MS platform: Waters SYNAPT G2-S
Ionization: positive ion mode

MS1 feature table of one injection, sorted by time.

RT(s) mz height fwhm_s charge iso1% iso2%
690 223.066 2.8e2 2 - - -
691 209.156 2.4e2 1 - - -
691 446.122 2.5e2 1 - - -
691 220.181 2.4e2 2 - - -
691 187.127 2.8e2 2 - - -
691 183.096 2.6e2 1 - - -
691 105.035 4.1e2 4 - - -
692 173.134 2.6e2 1 - - -
692 445.120 2.4e2 2 - - -
692 220.112 2.8e2 2 - - -
692 119.086 3.8e2 2 - - -
692 281.048 3.3e2 2 - - -
692 163.113 2.4e2 1 - - -
692 131.086 2.4e2 2 - - -
693 281.053 4.2e2 1 - - -
693 169.091 2.7e2 1 - - -
693 104.049 2.5e2 1 - - -
693 199.182 2.7e2 1 - - -
693 109.066 2.4e2 2 - - -
694 187.127 4.0e2 1 - - -
694 179.064 2.5e2 1 - - -
694 503.107 3.6e2 2 - - -
694 117.070 2.8e2 1 - - -
695 355.069 3.7e2 1 - - -
695 159.119 3.9e2 1 - - -
695 121.065 4.2e2 1 - - -
695 199.181 2.8e2 2 - - -
695 162.100 2.8e2 1 - - -
695 123.046 2.5e2 1 - - -
696 133.067 2.9e2 3 - - -
696 205.161 2.4e2 4 - - -
698 122.060 4.1e2 5 - - -
698 187.128 3.1e2 2 - - -
698 169.088 2.8e2 3 - - -
698 199.181 3.6e2 2 - - -
698 130.033 2.5e2 1 - - -
699 163.075 3.1e2 1 - - -
699 178.133 2.4e2 1 - - -
699 179.063 2.4e2 1 - - -
699 121.029 4.2e2 1 - - -
699 280.098 3.3e2 1 - - -
699 121.066 2.7e2 1 - - -
699 187.128 2.5e2 1 - - -
700 89.072 3.0e2 1 - - -
700 179.064 2.9e2 1 - - -
700 519.136 3.1e2 1 - - -
700 122.060 4.4e2 3 - - -
700 79.055 2.7e2 1 - - -
701 187.126 3.6e2 1 - - -
701 429.088 3.4e2 1 - - -
701 130.033 2.5e2 1 - - -
702 133.064 3.1e2 1 - - -
702 282.049 3.7e2 1 - - -
702 179.063 3.4e2 1 - - -
702 503.106 4.1e2 5 - - -
703 122.061 4.3e2 2 - - -
703 193.159 2.6e2 1 - - -
703 117.070 3.6e2 1 - - -
704 235.168 2.7e2 2 - - -
704 179.064 3.8e2 2 - - -
705 505.104 2.8e2 1 - - -
705 121.067 2.4e2 3 - - -
705 199.181 3.6e2 3 - - -
705 221.158 2.4e2 1 - - -
706 119.086 3.9e2 4 - - -
706 205.162 3.2e2 1 - - -
706 429.091 2.7e2 1 - - -
706 281.054 3.9e2 2 - - -
707 221.155 2.7e2 1 - - -
707 136.022 2.6e2 2 - - -
707 121.029 2.7e2 2 - - -
708 159.120 3.2e2 1 - - -
708 219.171 2.4e2 1 - - -
709 235.168 3.8e2 3 - - -
710 282.053 2.5e2 3 - - -
710 117.071 2.4e2 5 - - -
710 178.131 2.4e2 3 - - -
710 91.055 2.8e2 1 - - -
711 503.108 3.1e2 3 - - -
711 280.098 3.0e2 1 - - -
711 429.090 2.5e2 2 - - -
711 159.117 4.2e2 1 - - -
711 187.130 3.5e2 1 - - -
711 119.086 4.1e2 4 - - -
712 105.034 2.5e2 2 - - -
712 219.178 4.0e2 2 - - -
712 355.067 2.5e2 1 - - -
713 220.180 2.6e2 1 - - -
713 429.088 2.5e2 2 - - -
713 133.101 3.8e2 1 - - -
713 169.087 2.7e2 1 - - -
713 121.067 2.4e2 1 - - -
713 133.066 3.4e2 1 - - -
714 77.039 2.6e2 1 - - -
714 199.180 2.8e2 2 - - -
714 121.065 2.6e2 1 - - -
714 119.086 4.1e2 1 - - -
714 235.170 3.6e2 2 - - -
715 221.154 2.4e2 2 - - -
715 105.034 3.3e2 2 - - -
